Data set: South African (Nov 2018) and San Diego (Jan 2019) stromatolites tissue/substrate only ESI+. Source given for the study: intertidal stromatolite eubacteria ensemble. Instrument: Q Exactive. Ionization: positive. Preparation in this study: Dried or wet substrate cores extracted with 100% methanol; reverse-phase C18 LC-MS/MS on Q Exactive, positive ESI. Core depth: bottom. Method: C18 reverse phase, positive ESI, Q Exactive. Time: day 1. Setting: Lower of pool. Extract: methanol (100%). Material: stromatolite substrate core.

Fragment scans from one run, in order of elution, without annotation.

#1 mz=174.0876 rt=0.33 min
114.0550 (999)
113.9637 (789)
131.9742 (266)
174.0875 (148)
141.9586 (112)
159.9691 (106)
90.9477 (91)
128.0192 (85)
97.9689 (48)
104.9633 (28)
129.9527 (26)
150.9418 (23)
148.9767 (21)

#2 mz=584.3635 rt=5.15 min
150.0775 (999)
584.3627 (234)
422.3268 (171)
312.1131 (121)
81.0700 (34)
121.1010 (23)
149.1325 (20)

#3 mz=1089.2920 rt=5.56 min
545.1494 (999)
489.1595 (126)
528.1464 (100)
517.1556 (83)
544.1411 (69)
488.1528 (45)
516.1446 (28)

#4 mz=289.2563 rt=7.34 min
289.2561 (999)
85.1014 (224)
90.9768 (167)
220.9344 (48)
275.2361 (16)

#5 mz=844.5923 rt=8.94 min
723.5172 (999)
347.2197 (522)
757.5228 (183)
727.5140 (175)
699.5151 (127)
844.5878 (114)
618.5127 (91)
459.2725 (86)
441.2611 (78)
741.5186 (46)
387.2511 (43)
377.3070 (40)
140.0679 (39)
361.2335 (37)

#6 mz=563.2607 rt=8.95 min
535.2701 (999)
503.2444 (656)
563.2653 (600)
111.0441 (315)
421.2401 (105)
476.2206 (89)
420.2315 (73)
285.0152 (63)
488.2225 (52)
477.2675 (49)
461.1968 (45)
142.9388 (37)
234.9003 (30)
136.9396 (26)

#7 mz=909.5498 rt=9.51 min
555.2361 (999)
599.2245 (264)
909.5446 (253)
631.2501 (229)
512.2213 (160)
477.5041 (79)
470.2144 (66)
762.5032 (64)
76.0968 (56)
95.9958 (54)
251.2103 (54)
109.9210 (53)

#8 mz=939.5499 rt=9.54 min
556.1957 (999)
629.2259 (783)
497.1826 (164)
569.2028 (78)
907.5353 (25)
661.2536 (25)
524.1680 (24)

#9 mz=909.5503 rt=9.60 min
555.2368 (999)
599.2256 (273)
909.5514 (270)
631.2538 (266)
630.2446 (106)
571.2295 (95)
512.2175 (88)
554.2291 (86)
513.2265 (53)
907.0594 (45)
241.2272 (42)
173.9628 (40)
283.7353 (40)
189.0568 (38)

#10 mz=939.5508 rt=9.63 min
556.1954 (999)
629.2260 (633)
497.1827 (162)
569.2090 (67)
907.5329 (51)
661.2510 (48)
574.2059 (36)
496.1729 (24)
91.8642 (23)
553.2222 (22)
585.2437 (21)

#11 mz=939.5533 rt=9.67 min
556.1956 (999)
629.2277 (832)
497.1815 (149)
907.5316 (96)
585.2470 (80)
569.2051 (63)
553.2194 (53)
588.2324 (44)
661.2587 (39)
628.2183 (31)
631.8266 (30)
838.2037 (28)
562.3979 (28)
240.0339 (27)

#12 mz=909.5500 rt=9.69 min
555.2368 (999)
599.2260 (241)
909.5493 (239)
631.2545 (234)
512.2188 (111)
630.2445 (92)
554.2314 (74)
586.2505 (60)
571.2278 (52)
618.6396 (38)
513.2226 (37)
557.2134 (36)
110.9726 (27)
158.8598 (27)

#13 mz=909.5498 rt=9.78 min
555.2367 (999)
599.2252 (273)
631.2491 (256)
909.5509 (247)
512.2222 (117)
554.2263 (108)
630.2437 (89)
586.2527 (46)
571.2299 (35)
557.2177 (34)
435.3190 (26)

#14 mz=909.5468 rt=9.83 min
555.2358 (999)
599.2292 (331)
909.5508 (267)
631.2545 (249)
512.2216 (180)
554.2271 (107)
630.2440 (89)
586.2540 (70)
188.0706 (50)
571.2237 (38)
888.3979 (31)
234.9344 (31)
495.9514 (30)

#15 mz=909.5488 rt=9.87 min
555.2366 (999)
599.2242 (245)
909.5479 (229)
631.2537 (216)
512.2183 (123)
630.2451 (105)
554.2291 (74)
586.2491 (43)
571.2285 (39)
93.0974 (37)
290.1835 (33)
254.2287 (33)
367.9505 (33)
228.0653 (31)

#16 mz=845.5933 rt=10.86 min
845.5921 (999)
567.2967 (388)
549.2831 (257)
566.2914 (167)
827.5775 (130)
523.2697 (128)
801.5668 (79)
459.1605 (52)
312.7310 (50)
193.9212 (43)
75.9124 (42)
162.8751 (42)

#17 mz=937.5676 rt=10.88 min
617.2601 (999)
529.2476 (161)
557.2390 (129)
585.2356 (122)
895.5628 (108)
544.2317 (56)
297.1585 (53)
282.1375 (48)
589.2627 (41)
485.2505 (36)
526.2278 (26)
515.5248 (25)
177.1529 (23)
343.6702 (21)

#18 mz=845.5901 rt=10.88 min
845.5908 (999)
567.2941 (336)
549.2892 (186)
566.2873 (107)
827.5759 (103)
523.2690 (92)
486.9717 (41)
703.9224 (41)
147.0907 (39)
83.8971 (38)
97.8923 (35)

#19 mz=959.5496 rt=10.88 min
545.2166 (999)
649.2269 (728)
959.5498 (387)
681.2510 (352)
523.2363 (140)
605.2365 (135)
599.2507 (134)
567.2219 (120)
563.2230 (101)
530.1904 (99)
502.2096 (76)
286.2803 (54)
118.9456 (53)
91.8706 (53)

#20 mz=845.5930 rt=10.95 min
845.5933 (999)
827.5854 (148)
567.2968 (121)
801.5671 (120)
566.2913 (85)
549.2878 (55)
523.2706 (43)
551.2988 (42)
613.6609 (32)
116.0374 (28)

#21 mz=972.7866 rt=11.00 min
972.7877 (999)
115.0753 (128)
99.0442 (101)
143.0703 (98)
111.0439 (93)
538.4080 (62)
613.4761 (57)
490.5487 (54)
136.8919 (54)
327.0901 (53)

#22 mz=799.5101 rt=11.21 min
799.5150 (999)
595.3282 (608)
594.3204 (407)
551.3016 (308)
577.3156 (255)
507.2735 (122)
338.2732 (82)
172.9894 (80)
266.8309 (76)
339.2923 (73)
549.3188 (70)
636.4736 (70)
134.1043 (69)
549.8219 (68)

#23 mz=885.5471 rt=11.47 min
547.2339 (999)
607.2560 (859)
606.2476 (202)
885.5463 (94)
473.1958 (81)
575.2370 (58)
533.2527 (57)
319.7595 (48)
295.9382 (38)
77.9261 (38)
241.2408 (37)

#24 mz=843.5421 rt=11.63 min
567.2592 (999)
843.5419 (463)
566.2487 (323)
523.2355 (241)
481.2223 (151)
495.2377 (61)
479.2105 (58)
801.2438 (57)
619.7965 (50)
331.0832 (46)
164.8589 (44)

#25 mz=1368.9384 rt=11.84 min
495.2653 (999)
663.4534 (821)
551.3273 (536)
607.3910 (518)
439.2021 (463)
383.1399 (181)
551.4031 (53)
517.5955 (37)
268.1239 (36)
449.6794 (35)
177.1598 (33)
130.0145 (30)

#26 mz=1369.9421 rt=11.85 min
495.2659 (999)
663.4542 (584)
664.4575 (511)
551.3289 (477)
607.3896 (454)
439.2026 (452)
496.2682 (451)
552.3321 (300)
608.3965 (295)
383.1440 (181)
440.2073 (158)
384.1441 (58)
439.1425 (55)
1363.4554 (55)

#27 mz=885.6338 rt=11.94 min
885.6273 (999)
607.2548 (421)
547.2280 (159)
551.2650 (115)
637.7670 (64)
849.6553 (61)
273.3050 (58)
441.7975 (56)
200.1611 (52)
596.2940 (52)
642.3592 (51)
147.0267 (48)
106.8799 (45)
97.0746 (42)

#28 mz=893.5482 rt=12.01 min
539.2415 (999)
615.2418 (231)
482.1899 (116)
614.2372 (99)
481.1869 (72)
893.5501 (68)
510.2001 (34)
555.2202 (28)

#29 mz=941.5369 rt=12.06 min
527.2049 (999)
581.2398 (302)
881.5182 (185)
559.2335 (181)
941.5327 (111)
631.2186 (106)
197.2379 (72)
534.9800 (70)

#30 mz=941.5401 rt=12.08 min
527.2048 (999)
581.2385 (345)
559.2308 (192)
881.5120 (123)
631.2149 (115)
859.5290 (80)
941.5389 (77)
527.1237 (50)
499.2103 (44)
603.2192 (41)
549.2137 (36)
663.2415 (35)
749.2189 (32)
224.1393 (30)

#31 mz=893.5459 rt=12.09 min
539.2418 (999)
615.2422 (305)
482.1902 (147)
614.2368 (128)
481.1866 (73)
893.5547 (68)
510.2049 (37)
555.2189 (27)
554.2169 (26)
735.3449 (23)
583.2206 (22)

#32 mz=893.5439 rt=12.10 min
539.2412 (999)
615.2432 (286)
614.2361 (159)
482.1895 (123)
893.5535 (81)
481.1879 (77)
510.1998 (44)
497.5894 (34)
430.9530 (31)
292.8040 (30)
513.5983 (30)
271.2083 (30)
554.2018 (28)
208.8308 (27)

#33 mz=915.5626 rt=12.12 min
639.2814 (999)
579.2603 (977)
915.5605 (386)
638.2798 (271)
521.2172 (171)
607.2571 (137)
581.2410 (110)
628.9518 (73)
138.0181 (66)
120.9014 (59)
464.4163 (57)
263.1005 (55)

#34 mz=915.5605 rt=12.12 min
579.2598 (999)
639.2811 (777)
915.5623 (370)
521.2186 (193)
638.2736 (180)
607.2564 (118)
581.2420 (105)
537.2435 (64)
95.0858 (56)
84.9125 (52)
772.5192 (51)
623.2373 (51)
506.2353 (49)
592.4162 (45)

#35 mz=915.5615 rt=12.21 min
579.2589 (999)
639.2831 (843)
915.5575 (330)
638.2734 (194)
521.2168 (156)
505.2223 (98)
581.2380 (81)
403.6634 (62)
202.1209 (57)

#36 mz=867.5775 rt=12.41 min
867.5770 (999)
595.3271 (757)
594.3203 (540)
577.3177 (447)
551.3003 (291)
507.2751 (187)
549.3201 (127)
521.2874 (82)
523.3075 (69)
475.5488 (50)
460.3583 (49)
852.3062 (47)
95.0859 (46)
745.8568 (46)

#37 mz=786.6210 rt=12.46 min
699.5540 (999)
786.6202 (570)
712.5820 (147)
417.2970 (114)
124.0867 (70)
685.0530 (50)
536.1813 (48)
157.9856 (44)
107.1392 (42)

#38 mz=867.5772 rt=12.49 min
867.5770 (999)
595.3269 (871)
577.3157 (581)
594.3199 (449)
551.2995 (325)
507.2747 (193)
549.3228 (132)
521.2919 (88)
489.2646 (73)
849.5653 (65)
311.6642 (43)
188.2122 (40)
341.2428 (38)
163.2138 (37)

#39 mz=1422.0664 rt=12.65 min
910.5536 (999)
537.2260 (944)
538.2299 (676)
631.2504 (503)
909.5504 (481)
632.2547 (458)
555.2354 (337)
581.2199 (290)
587.2626 (191)
582.2170 (175)
511.2487 (131)
556.2385 (129)
614.2435 (120)
613.2474 (96)

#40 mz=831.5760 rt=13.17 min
552.2729 (999)
553.2803 (379)
831.5719 (237)
479.2427 (202)
523.2325 (106)
480.2489 (86)
437.2329 (63)
510.2664 (53)

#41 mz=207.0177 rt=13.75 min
115.9642 (999)
133.9747 (234)
184.0017 (120)
165.9910 (94)
116.9719 (57)
156.9907 (43)
165.1138 (39)
148.0869 (28)
